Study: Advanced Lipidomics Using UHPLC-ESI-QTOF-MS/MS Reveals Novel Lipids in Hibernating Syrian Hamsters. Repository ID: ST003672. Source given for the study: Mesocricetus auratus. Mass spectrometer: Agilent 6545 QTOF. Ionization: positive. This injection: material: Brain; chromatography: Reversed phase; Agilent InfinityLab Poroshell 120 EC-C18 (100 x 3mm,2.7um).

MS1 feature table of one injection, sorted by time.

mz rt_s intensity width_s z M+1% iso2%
542.514 454 7.1e2 12 - - -
506.391 454 2.8e2 9 - - -
226.134 454 2.7e2 6 - - -
604.538 455 6.1e2 13 - - -
839.514 455 3.2e2 7 - - -
713.603 456 2.5e2 7 - - -
429.376 458 3.8e2 8 - - -
557.447 458 3.7e2 34 - - -
786.564 459 5.4e2 7 - - -
443.343 459 3.9e2 22 - - -
736.581 459 3.0e2 13 - - -
822.575 460 1.3e3 10 1 63 -
844.617 460 9.8e2 11 1 70 -
868.616 460 6.4e2 7 - - -
399.316 460 5.2e2 23 - - -
236.127 460 4.3e2 54 - - -
890.488 460 4.2e2 5 - - -
688.519 460 3.0e2 10 - - -
808.486 461 1.7e3 10 1 60 -
140.126 461 4.6e2 56 - - -
116.143 461 4.1e2 16 - - -
188.968 461 3.2e2 26 - - -
155.154 461 3.1e2 6 - - -
178.127 461 2.7e2 7 - - -
447.345 461 2.6e2 11 - - -
112.095 462 5.7e2 109 - - -
772.571 462 2.9e2 7 - - -
833.510 464 4.5e2 15 - - -
327.200 464 3.9e2 7 - - -
165.054 464 2.8e2 9 - - -
810.525 465 1.7e3 21 1 39 -
110.096 465 1.2e3 107 - - -
794.611 465 9.7e2 8 1 60 -
445.380 465 3.9e2 12 - - -
791.549 465 2.6e2 17 - - -
497.424 465 2.4e2 6 - - -
772.629 466 1.7e3 7 1 40 15
754.618 466 1.7e3 9 1 49 -
784.639 466 1.2e3 8 1 57 -
896.549 466 6.2e2 7 1 53 -
658.510 466 6.0e2 121 - - -
776.579 466 5.6e2 21 - - -
461.286 466 5.0e2 106 - - -
620.571 466 4.3e2 11 - - -
746.562 466 2.8e2 10 - - -
690.507 467 1.9e3 8 1 49 -
804.551 467 1.7e3 7 1 45 -
726.588 467 9.0e2 8 - - -
151.096 467 3.9e2 68 - - -
702.535 467 3.6e2 7 - - -
409.371 467 2.5e2 9 - - -
680.522 468 1.9e3 9 1 30 -
551.502 468 1.1e3 9 1 38 -
813.546 468 8.9e2 20 - - -
797.580 468 8.9e2 10 1 66 -
832.507 468 8.8e2 23 - - -
790.549 468 8.4e2 22 - - -
685.477 468 5.8e2 6 - - -
854.488 468 4.9e2 22 - - -
513.419 468 4.2e2 33 - - -
780.634 470 9.9e2 9 1 56 -
820.626 470 8.5e2 7 1 73 -
377.329 470 4.7e2 30 - - -
798.644 471 1.5e3 7 1 41 -
124.112 471 7.3e2 106 - - -
104.992 471 4.6e2 13 - - -
697.608 471 4.1e2 23 - - -
327.382 471 2.6e2 14 - - -
727.581 472 5.1e2 17 - - -
922.565 472 4.9e2 6 - - -
391.350 472 4.2e2 81 - - -
316.235 472 3.8e2 9 - - -
856.504 472 3.6e2 15 - - -
654.602 472 3.1e2 10 - - -
522.597 473 1.8e3 22 1 47 -
717.577 473 1.1e3 9 1 45 -
834.523 473 7.6e2 18 - - -
720.555 473 5.1e2 6 - - -
105.029 473 4.7e2 28 - - -
198.993 475 4.4e2 75 - - -
429.373 475 3.6e2 25 - - -
477.367 475 2.6e2 7 - - -
419.314 475 2.4e2 12 - - -
547.399 476 5.5e2 22 - - -
425.367 476 3.6e2 9 - - -
445.369 477 1.5e3 9 1 26 -
667.560 477 4.0e2 15 - - -
762.595 477 3.9e2 11 - - -
924.014 477 3.2e2 16 - - -
636.578 477 2.6e2 9 - - -
605.453 479 6.2e2 24 - - -
431.393 479 4.7e2 37 - - -
327.201 479 3.7e2 13 - - -
808.585 480 9.6e2 7 1 47 -
798.574 480 4.9e2 7 - - -
775.464 480 2.9e2 5 - - -
716.523 481 1.2e3 10 1 56 -
831.468 481 4.3e2 6 - - -
453.398 481 3.6e2 12 - - -
688.518 481 3.2e2 14 - - -
620.572 481 2.9e2 5 - - -
815.478 482 1.1e3 10 1 61 -
505.387 482 8.6e2 123 - - -
157.170 482 6.2e2 105 - - -
921.422 482 5.9e2 7 - - -
734.613 483 5.8e2 6 - - -
774.567 483 3.9e2 17 - - -
785.585 483 3.0e2 6 - - -
437.352 483 2.8e2 7 - - -
450.341 484 3.3e2 14 - - -
384.295 485 4.1e2 36 - - -
739.572 485 4.0e2 8 - - -
669.575 485 3.8e2 14 - - -
724.568 485 3.3e2 6 - - -
756.634 487 1.7e3 9 1 53 -
738.623 487 4.8e2 5 - - -
403.233 487 4.2e2 9 - - -
693.576 487 3.9e2 12 - - -
883.570 487 3.7e2 16 - - -
377.328 487 3.6e2 8 - - -
551.503 488 5.5e2 6 - - -
780.630 488 5.3e2 8 - - -
880.555 488 4.1e2 9 - - -
557.447 488 3.8e2 41 - - -
234.185 488 3.1e2 7 - - -
443.346 488 3.1e2 11 - - -
778.612 489 1.0e3 12 1 62 -
735.566 489 1.0e3 10 1 42 -
798.643 489 3.9e2 6 - - -
846.640 489 3.6e2 5 - - -
782.650 490 1.1e3 8 1 39 -
823.511 490 8.1e2 16 1 68 -
184.170 490 5.3e2 92 - - -
112.111 490 2.8e2 9 - - -
824.661 492 5.6e2 7 - - -
385.378 492 5.5e2 146 - - -
804.630 492 4.9e2 10 - - -
165.055 492 3.3e2 21 - - -
715.527 493 7.2e2 10 - - -
766.536 493 6.5e2 11 1 50 -
759.491 493 5.2e2 8 1 71 -
603.534 495 1.4e3 12 1 57 -
737.509 495 1.2e3 11 1 45 -
431.393 495 3.2e2 25 - - -
760.629 496 7.9e2 11 - - -
761.507 496 7.6e2 8 - - -
731.605 496 5.0e2 13 - - -
835.595 496 4.3e2 7 - - -
223.116 497 1.2e3 108 - - -
739.524 497 7.3e2 10 - - -
627.534 497 6.2e2 8 - - -
783.489 497 5.4e2 6 - - -
294.206 497 4.5e2 27 - - -
435.266 497 3.6e2 18 - - -
148.097 500 1.7e3 106 - - -
360.362 500 4.6e2 85 - - -
497.425 500 3.8e2 22 - - -
100.075 500 3.7e2 25 - - -
820.588 500 3.2e2 13 - - -
254.139 500 2.8e2 18 - - -
230.248 502 3.5e2 8 - - -
703.527 503 1.7e3 8 1 41 -
747.490 503 7.8e2 13 1 56 -
774.645 503 5.9e2 7 1 63 -
695.593 503 5.5e2 24 - - -
340.393 503 4.7e2 87 - - -
333.335 504 3.4e2 18 - - -
120.091 506 7.7e2 65 - - -
804.621 507 6.1e2 15 - - -
692.558 507 5.6e2 10 - - -
188.968 507 4.6e2 19 - - -
395.305 507 3.3e2 8 - - -
768.551 508 9.7e2 12 1 48 -
513.419 508 3.9e2 42 - - -
800.660 510 6.1e2 11 - - -
669.577 510 6.0e2 12 - - -
500.379 510 5.1e2 110 - - -
752.661 510 3.4e2 14 - - -
377.330 511 3.7e2 17 - - -
830.646 513 5.1e2 7 - - -
692.523 513 3.6e2 14 - - -
770.509 514 1.1e3 11 1 44 -
751.531 514 1.0e3 8 - - -
808.665 514 9.3e2 10 1 51 -
776.545 514 7.5e2 26 1 68 -
792.491 514 5.8e2 7 - - -
196.181 514 3.7e2 17 - - -
787.596 515 1.3e3 11 1 53 -
808.583 515 1.2e3 11 1 51 -
164.128 515 6.2e2 35 - - -
105.028 515 5.5e2 64 - - -
213.008 515 5.3e2 97 - - -
399.316 515 5.2e2 213 - - -
497.424 515 3.2e2 15 - - -
165.055 515 3.1e2 21 - - -
603.534 517 7.8e2 11 - - -
890.656 517 5.6e2 10 - - -
445.370 518 8.4e2 11 - - -
628.498 518 4.0e2 80 - - -
327.201 518 2.7e2 11 - - -
